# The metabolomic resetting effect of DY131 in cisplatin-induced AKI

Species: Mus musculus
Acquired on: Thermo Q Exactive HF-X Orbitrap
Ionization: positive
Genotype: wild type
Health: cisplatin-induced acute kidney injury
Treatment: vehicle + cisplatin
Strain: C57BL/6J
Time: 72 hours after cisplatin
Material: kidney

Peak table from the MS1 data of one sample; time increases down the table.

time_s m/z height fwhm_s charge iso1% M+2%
399 237.2 7.7e4 7 - - -
400 247.1 3.5e5 5 - - -
400 203.1 1.9e5 4 - - -
400 346.2 9.9e4 5 - - -
400 200.1 5.3e4 9 - - -
400 236.1 5.2e4 4 - - -
401 302.2 2.6e5 4 - - -
401 196.1 2.4e5 4 - - -
401 325.1 1.5e5 11 - - -
402 382.1 3.4e5 4 - - -
402 213.1 1.1e5 8 - - -
402 115.1 7.3e4 5 - - -
402 288.3 6.6e4 6 - - -
402 139.1 5.9e4 5 - - -
403 190.1 2.1e5 4 - - -
403 186.1 1.7e5 4 - - -
407 140.0 2.7e5 5 - - -
408 233.1 3.7e5 3 - - -
409 83.1 2.5e5 36 - - -
410 385.1 2.0e5 12 1 38 -
411 213.1 3.8e5 8 - - -
411 325.1 3.2e5 5 - - -
411 208.2 2.6e5 21 - - -
411 90.1 1.8e5 91 - - -
411 91.1 1.5e5 9 - - -
411 155.1 1.5e5 5 - - -
411 129.1 1.4e5 18 - - -
411 371.1 1.1e5 6 - - -
411 382.1 9.0e4 4 - - -
411 322.1 8.3e4 6 - - -
412 270.1 1.7e5 4 - - -
412 231.1 9.7e4 5 - - -
413 275.1 1.3e5 5 - - -
413 453.1 1.2e5 4 - - -
413 269.0 9.7e4 6 - - -
413 288.2 8.6e4 12 - - -
413 318.2 5.4e4 6 - - -
413 369.2 4.0e4 6 - - -
414 320.2 1.9e5 4 - - -
414 173.0 1.7e5 4 - - -
414 113.1 1.6e5 6 - - -
414 232.1 8.1e4 10 - - -
414 375.2 5.3e4 4 - - -
414 74.1 4.5e4 4 - - -
415 234.1 1.9e5 4 - - -
415 164.1 1.7e5 5 - - -
415 172.1 1.6e5 8 - - -
415 201.0 7.5e4 4 - - -
415 246.1 5.2e4 11 - - -
415 139.1 5.2e4 14 - - -
415 340.2 4.3e4 4 - - -
416 308.1 2.4e5 5 - - -
416 194.1 8.8e4 12 - - -
416 127.1 5.4e4 6 - - -
416 212.2 4.4e4 13 - - -
416 138.1 3.7e4 5 - - -
417 364.1 2.7e5 12 - - -
417 241.1 1.1e5 8 - - -
417 243.1 7.3e4 8 - - -
418 214.0 1.0e5 7 - - -
418 144.1 7.0e4 15 - - -
418 420.0 6.1e4 6 - - -
419 192.0 2.1e5 8 - - -
419 240.1 1.6e5 3 - - -
419 89.1 1.5e5 6 - - -
419 203.1 1.5e5 4 - - -
419 404.1 9.9e4 6 - - -
419 239.1 8.3e4 12 - - -
419 256.1 2.0e5 6 - - -
419 317.1 7.9e4 7 - - -
419 80.0 4.5e4 24 - - -
419 310.1 3.8e4 19 - - -
420 365.1 2.5e5 6 - - -
421 381.1 1.5e5 6 - - -
421 109.1 1.3e5 41 - - -
421 388.2 9.7e4 4 - - -
421 209.2 5.9e4 6 - - -
422 83.1 2.5e5 4 - - -
422 91.1 1.3e5 23 - - -
422 143.1 9.6e4 6 - - -
422 236.1 4.1e4 4 - - -
422 211.1 3.5e4 5 - - -
423 225.2 1.7e5 28 - - -
423 152.1 6.5e4 15 - - -
423 105.1 4.7e4 33 - - -
423 338.1 3.7e4 7 - - -
423 328.2 3.1e4 22 - - -
424 343.2 6.8e4 7 - - -
424 342.1 4.2e4 12 - - -
424 235.1 4.0e4 5 - - -
424 115.1 3.8e4 35 - - -
425 181.2 3.0e4 7 - - -
425 81.1 2.4e4 7 - - -
426 269.1 2.3e5 6 - - -
426 302.1 2.1e5 6 - - -
426 285.0 1.2e5 7 - - -
426 439.1 8.7e4 4 - - -
426 248.1 7.8e4 6 - - -
426 283.1 5.9e4 11 - - -
426 236.1 3.3e4 4 - - -
427 88.0 2.4e5 6 - - -
427 303.1 2.2e5 6 - - -
427 274.1 6.9e4 6 - - -
427 323.2 3.3e4 4 - - -
427 345.1 3.1e4 4 - - -
428 286.1 1.3e5 18 - - -
428 260.2 9.6e4 4 - - -
428 190.1 7.5e4 5 - - -
428 139.1 5.1e4 17 - - -
428 158.1 4.7e4 20 - - -
428 74.1 3.6e4 12 - - -
428 191.1 3.3e4 7 - - -
428 616.3 2.9e4 4 - - -
429 264.1 3.8e5 5 - - -
429 320.1 1.7e5 4 - - -
429 263.1 1.4e5 5 - - -
429 275.1 1.3e5 4 - - -
429 292.1 1.1e5 3 - - -
429 284.2 8.9e4 19 - - -
429 209.2 4.6e4 34 - - -
430 307.1 1.8e5 4 - - -
430 202.1 1.1e5 5 - - -
430 457.1 9.0e4 5 - - -
430 321.1 8.6e4 4 - - -
430 361.1 5.9e4 7 - - -
430 340.1 5.5e4 11 - - -
430 295.2 4.8e4 4 - - -
430 359.1 4.8e4 20 - - -
431 299.1 2.8e5 5 - - -
431 205.1 2.5e5 4 - - -
431 172.1 2.0e5 4 1 22 -
431 233.1 1.7e5 6 - - -
431 185.1 1.1e5 6 - - -
431 288.2 9.5e4 9 - - -
431 357.2 4.7e4 6 - - -
431 419.3 3.1e4 12 - - -
432 189.1 7.7e4 5 - - -
432 340.2 4.3e4 12 - - -
432 492.0 9.4e4 4 - - -
432 266.1 7.4e4 6 - - -
432 510.0 3.8e4 6 - - -
432 483.2 3.0e4 7 - - -
432 207.2 2.2e4 9 - - -
434 318.2 9.8e4 3 - - -
434 288.2 9.7e4 7 - - -
434 839.1 5.5e4 9 1 27 -
434 338.1 3.8e4 7 - - -
435 160.1 2.5e5 13 - - -
435 213.1 2.4e5 7 - - -
435 143.1 2.2e5 12 - - -
435 95.1 1.2e5 35 - - -
435 191.1 8.5e4 5 - - -
435 408.1 7.1e4 5 - - -
435 310.2 6.5e4 17 - - -
435 354.2 4.5e4 15 - - -
435 783.2 2.9e4 4 - - -
435 179.1 2.1e4 14 - - -
436 314.1 2.7e5 5 - - -
436 428.0 1.2e5 5 - - -
436 285.1 1.1e5 7 - - -
436 204.1 8.7e4 9 - - -
436 545.1 6.8e4 4 - - -
436 544.1 4.8e4 4 - - -
436 218.1 4.6e4 9 - - -
436 121.1 3.5e4 7 - - -
436 197.1 2.0e4 13 - - -
437 298.1 1.9e5 6 - - -
437 286.1 1.3e5 4 - - -
437 388.2 5.9e4 3 - - -
437 145.1 2.5e4 6 - - -
438 344.1 1.3e5 5 - - -
438 164.1 1.2e5 18 - - -
438 93.0 4.8e4 29 - - -
438 402.2 4.0e4 4 - - -
438 235.1 3.8e4 5 - - -
439 319.1 2.4e5 6 - - -
439 276.1 1.3e5 4 - - -
439 451.1 8.4e4 7 - - -
439 332.1 5.0e4 5 - - -
439 390.2 4.6e4 6 - - -
439 260.1 3.5e4 7 - - -
439 272.1 2.1e4 7 - - -
439 397.1 1.7e4 11 - - -
440 331.1 5.0e4 8 - - -
440 139.1 4.3e4 7 - - -
440 210.1 2.7e4 13 - - -
440 82.1 1.4e4 14 - - -
441 309.1 1.1e5 6 - - -
441 186.1 5.2e4 6 - - -
441 391.0 2.6e4 6 - - -
441 234.1 2.4e4 12 - - -
442 306.0 2.4e5 4 - - -
442 363.1 1.1e5 4 - - -
442 318.1 3.7e4 5 - - -
442 360.1 2.2e4 4 - - -
442 215.1 2.2e4 10 - - -
443 84.0 3.7e5 7 - - -
443 141.1 1.7e5 146 - - -
443 256.3 8.1e4 20 - - -
443 412.1 5.1e4 3 - - -
443 395.1 3.9e4 5 - - -
443 200.1 3.2e4 8 - - -
444 347.2 3.6e5 5 - - -
444 276.1 1.9e5 6 - - -
444 365.2 1.8e5 8 1 13 -
444 575.1 1.5e5 4 - - -
444 159.1 1.0e5 6 - - -
444 96.0 9.1e4 32 - - -
444 295.1 8.0e4 4 - - -
444 291.2 5.1e4 5 - - -
444 199.2 5.1e4 24 - - -
444 305.1 3.4e4 10 - - -
444 287.1 3.0e4 10 - - -
444 326.2 2.0e4 9 - - -
444 217.1 2.0e4 10 - - -
444 244.1 1.7e4 15 - - -
444 482.1 1.6e4 6 - - -
444 76.0 1.3e4 12 - - -
445 582.1 2.2e5 4 - - -
445 225.2 1.2e5 9 - - -
445 361.2 1.1e5 4 - - -
445 191.1 8.2e4 7 - - -
445 381.1 5.6e4 6 - - -
445 177.1 3.5e4 15 - - -
446 810.1 8.1e4 3 - - -
446 388.2 7.3e4 8 - - -
446 108.1 6.9e4 87 - - -
446 306.1 5.1e4 8 - - -
446 238.1 4.3e4 6 - - -
446 470.2 3.6e4 8 - - -
446 274.1 2.7e4 21 - - -
447 500.1 1.9e5 8 1 15 -
447 530.1 7.6e4 11 - - -
447 584.1 5.4e4 4 - - -
447 518.1 2.3e4 5 - - -
447 285.1 3.0e5 6 - - -
447 389.2 2.5e5 4 - - -
447 289.2 8.2e4 5 - - -
447 358.1 7.8e4 6 - - -
447 267.1 3.1e4 6 - - -
448 310.2 3.1e5 7 1 20 -
448 194.2 8.7e4 26 - - -
448 467.0 7.3e4 6 - - -
448 198.1 3.3e4 9 - - -
448 271.1 3.2e4 17 - - -
448 328.2 3.2e4 10 - - -
448 81.0 2.8e4 36 - - -
448 308.2 2.2e4 9 - - -
449 264.0 3.6e5 5 - - -
449 370.1 2.8e5 5 - - -
449 83.1 2.5e5 99 - - -
449 143.1 2.5e5 15 - - -
449 412.1 2.0e5 3 - - -
449 473.1 1.1e5 4 - - -
449 559.1 1.1e5 3 - - -
449 256.3 5.7e4 23 - - -
449 485.1 5.7e4 5 - - -
449 458.1 4.1e4 4 - - -
449 408.2 1.9e4 8 - - -
449 541.1 1.9e4 10 - - -
450 426.0 3.6e5 6 - - -
450 351.2 2.5e5 5 - - -
450 184.1 2.2e5 7 - - -
450 468.1 2.0e5 6 1 21 -
450 282.1 1.4e5 4 - - -
450 225.2 1.2e5 5 - - -
450 255.1 1.1e5 6 - - -
450 223.1 1.0e5 4 - - -
450 380.1 9.3e4 4 - - -
450 269.1 7.8e4 4 - - -
450 450.1 4.3e4 5 - - -
450 386.0 4.3e4 7 - - -
450 161.0 3.4e4 7 - - -
450 150.1 2.2e4 23 - - -
450 211.1 2.1e4 21 - - -
451 208.2 2.8e5 30 - - -
451 84.0 2.4e5 9 - - -
451 298.1 2.0e5 5 - - -
451 346.2 7.9e4 4 - - -
451 119.1 2.3e4 42 - - -
452 288.3 1.9e5 14 - - -
452 307.0 5.0e4 17 - - -
452 317.1 3.0e4 7 - - -
453 195.0 2.2e5 5 - - -
453 332.1 2.2e5 4 - - -
453 260.0 6.8e4 10 - - -
453 190.1 5.9e4 7 - - -
453 251.0 4.0e4 9 - - -
453 133.1 4.0e4 16 - - -
453 306.1 3.6e4 5 - - -
453 178.0 2.7e4 9 - - -
454 168.1 2.9e5 6 - - -
454 126.1 2.8e5 5 - - -
454 630.1 1.8e5 5 - - -
454 405.0 1.6e5 5 - - -
454 98.1 1.4e5 6 - - -
454 427.0 1.0e5 6 - - -
454 625.1 8.9e4 4 - - -
454 257.0 6.7e4 7 - - -
454 848.1 6.6e4 4 - - -
454 127.0 6.4e4 6 - - -
454 498.1 5.5e4 5 - - -
454 80.0 4.2e4 62 - - -
454 343.1 3.5e4 5 - - -
454 955.1 2.8e4 4 - - -
455 263.0 1.2e5 12 - - -
455 508.1 9.4e4 8 1 27 -
455 807.2 2.0e4 4 - - -
456 261.1 2.2e5 3 - - -
456 288.3 1.8e5 5 - - -
456 310.1 8.1e4 13 - - -
456 336.1 5.7e4 7 - - -
456 221.1 2.2e4 10 - - -
456 179.1 1.8e4 9 - - -
456 384.2 1.6e4 8 - - -
457 361.1 3.1e5 6 - - -
457 364.1 2.0e5 8 - - -
457 428.0 2.7e4 5 - - -
457 309.2 1.6e4 7 - - -
458 382.1 6.5e4 4 - - -
458 292.1 4.5e4 19 - - -
458 196.0 4.3e4 24 - - -
458 400.1 3.1e4 4 - - -
459 208.2 2.3e5 7 - - -
459 335.1 1.5e5 4 - - -
459 409.2 1.9e4 10 - - -
459 82.1 1.8e4 16 - - -
460 163.1 5.6e4 9 - - -
460 253.0 5.1e4 4 - - -
460 338.1 3.1e4 19 - - -
461 375.1 1.9e5 7 1 12 -
461 369.0 1.0e5 7 - - -
461 233.1 8.7e4 6 - - -
461 200.1 4.7e4 23 - - -
461 436.1 4.6e4 19 - - -
461 287.1 3.7e4 7 - - -
461 93.0 1.7e4 8 - - -
462 325.0 3.7e5 5 1 11 9
462 209.2 4.5e4 16 - - -
462 454.1 3.1e4 13 - - -
462 842.1 2.9e4 10 - - -
462 76.1 1.3e4 6 - - -
462 341.0 2.8e5 5 1 10 -
462 302.1 2.0e5 5 - - -
462 284.1 1.8e5 5 - - -
462 319.1 1.1e5 6 - - -
462 199.1 6.1e4 7 - - -
462 493.1 5.5e4 23 - - -
462 268.1 4.8e4 10 - - -
462 210.0 3.9e4 14 - - -
462 302.2 3.2e4 13 - - -
462 107.1 2.8e4 8 - - -
462 340.1 2.3e4 6 - - -
462 217.1 2.3e4 12 - - -
463 265.0 3.3e5 6 - - -
463 282.1 2.3e5 5 - - -
463 138.1 2.0e5 8 - - -
463 420.2 1.6e5 5 - - -
463 568.2 1.4e5 4 - - -
463 546.2 9.6e4 5 - - -
463 337.1 6.4e4 33 - - -
463 290.1 6.3e4 5 - - -
463 227.2 3.6e4 5 - - -
463 298.2 3.3e4 10 - - -
463 308.1 2.3e4 12 - - -
463 527.1 2.2e4 12 - - -
463 195.1 2.1e4 14 - - -
463 72.0 1.3e4 12 - - -
464 143.1 2.0e5 14 - - -
464 511.1 1.8e5 5 - - -
464 423.0 1.6e5 5 - - -
464 264.1 1.1e5 5 - - -
464 486.0 9.4e4 4 - - -
464 398.1 7.9e4 5 - - -
464 465.1 6.1e4 8 - - -
464 284.2 5.0e4 20 - - -
464 236.1 4.4e4 12 - - -
464 584.1 4.4e4 5 - - -
464 189.0 2.0e4 10 - - -
464 230.1 1.8e4 8 - - -
465 204.1 3.2e5 8 - - -
465 192.0 6.9e4 8 - - -
465 202.1 4.4e4 8 - - -
465 303.1 3.5e4 8 - - -
465 300.1 2.5e4 6 - - -
466 186.1 1.8e5 8 - - -
466 225.2 8.8e4 14 - - -
466 140.1 6.1e4 29 - - -
466 273.1 3.2e4 7 - - -
466 326.2 2.5e4 17 - - -
467 322.0 2.1e5 5 - - -
467 371.0 1.7e5 8 - - -
467 697.1 1.4e5 4 - - -
467 422.0 7.1e4 7 - - -
467 324.2 5.0e4 6 - - -
467 207.1 2.5e4 21 - - -
467 301.1 2.4e4 4 - - -
467 178.1 2.4e4 8 - - -
468 586.2 3.2e5 5 1 22 -
468 661.1 4.9e4 4 - - -
